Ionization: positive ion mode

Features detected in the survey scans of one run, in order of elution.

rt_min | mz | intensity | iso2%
16.30 | 623.629 | 1.6e1 | -
16.30 | 683.627 | 8.1e0 | -
16.31 | 604.590 | 3.1e1 | -
16.31 | 577.546 | 2.6e1 | -
16.31 | 570.491 | 1.9e1 | -
16.31 | 600.564 | 1.8e1 | -
16.31 | 453.781 | 1.7e1 | -
16.31 | 716.726 | 1.2e1 | -
16.31 | 480.436 | 1.0e1 | -
16.32 | 576.552 | 3.1e1 | -
16.32 | 610.632 | 3.0e1 | -
16.32 | 100.013 | 1.5e1 | -
16.32 | 124.092 | 1.1e1 | -
16.32 | 149.933 | 1.1e1 | -
16.33 | 540.560 | 2.2e1 | -
16.33 | 659.608 | 1.3e1 | -
16.33 | 241.887 | 1.2e1 | -
16.34 | 662.654 | 3.3e1 | -
16.34 | 634.624 | 3.2e1 | -
16.34 | 526.524 | 2.5e1 | -
16.34 | 406.334 | 2.4e1 | -
16.34 | 667.666 | 1.1e1 | -
16.34 | 441.324 | 1.0e1 | -
16.35 | 550.527 | 3.4e1 | -
16.35 | 556.574 | 1.7e1 | -
16.35 | 522.505 | 2.2e1 | -
16.35 | 646.632 | 2.2e1 | -
16.35 | 615.571 | 1.9e1 | -
16.35 | 702.676 | 1.7e1 | -
16.35 | 587.521 | 1.2e1 | -
16.35 | 147.936 | 9.1e0 | -
16.36 | 530.445 | 7.1e0 | -
16.36 | 190.966 | 4.1e0 | -
16.37 | 636.642 | 3.5e1 | -
16.37 | 574.537 | 2.4e1 | -
16.37 | 674.672 | 2.2e1 | -
16.37 | 664.679 | 2.0e1 | -
16.37 | 601.554 | 1.7e1 | -
16.37 | 149.029 | 1.1e1 | -
16.38 | 550.539 | 2.3e1 | -
16.38 | 602.560 | 1.9e1 | -
16.38 | 487.361 | 1.2e1 | -
16.38 | 170.103 | 1.2e1 | -
16.38 | 110.018 | 9.1e0 | -
16.38 | 142.101 | 6.1e0 | -
16.39 | 453.793 | 1.9e1 | -
16.39 | 658.623 | 1.7e1 | -
16.39 | 572.490 | 1.3e1 | -
16.39 | 259.159 | 1.2e1 | -
16.39 | 573.500 | 9.1e0 | -
16.40 | 606.608 | 2.9e1 | -
16.40 | 540.551 | 2.8e1 | -
16.40 | 102.085 | 2.1e1 | -
16.40 | 560.522 | 2.0e1 | -
16.41 | 589.544 | 1.4e1 | -
16.41 | 391.289 | 1.4e1 | -
16.41 | 105.955 | 1.4e1 | -
16.42 | 610.619 | 3.2e1 | -
16.42 | 636.653 | 2.4e1 | -
16.42 | 684.659 | 1.4e1 | -
16.42 | 399.311 | 1.4e1 | -
16.42 | 149.026 | 1.3e1 | -
16.42 | 707.496 | 9.1e0 | -
16.43 | 625.207 | 2.2e1 | -
16.43 | 510.499 | 1.8e1 | -
16.44 | 534.509 | 2.8e1 | -
16.44 | 217.107 | 2.0e1 | -
16.44 | 614.559 | 1.7e1 | -
16.44 | 500.515 | 7.1e0 | -
16.45 | 552.561 | 3.3e1 | -
16.45 | 588.545 | 2.5e1 | -
16.45 | 563.527 | 1.6e1 | -
16.45 | 136.026 | 1.5e1 | -
16.45 | 670.644 | 9.2e0 | -
16.46 | 579.561 | 1.9e1 | -
16.46 | 680.720 | 1.2e1 | -
16.46 | 129.990 | 1.0e1 | -
16.46 | 514.533 | 9.1e0 | -
16.46 | 548.516 | 2.7e1 | -
16.46 | 339.354 | 1.6e1 | -
16.46 | 487.369 | 1.4e1 | -
16.46 | 149.930 | 4.9e0 | -
16.47 | 594.606 | 3.5e1 | -
16.47 | 624.198 | 3.2e1 | -
16.47 | 600.551 | 1.8e1 | -
16.48 | 564.556 | 3.2e1 | -
16.48 | 620.613 | 3.1e1 | -
16.48 | 103.958 | 3.0e1 | -
16.48 | 526.532 | 1.9e1 | -
16.48 | 611.625 | 1.3e1 | -
16.48 | 223.999 | 1.1e1 | -
16.49 | 578.567 | 3.4e1 | -
16.49 | 143.964 | 3.3e1 | -
16.49 | 604.589 | 3.2e1 | -
16.49 | 648.650 | 2.7e1 | -
16.49 | 549.510 | 1.3e1 | -
16.50 | 630.604 | 1.8e1 | -
16.50 | 686.654 | 1.4e1 | -
16.51 | 644.595 | 2.3e1 | -
16.51 | 661.528 | 9.6e0 | -
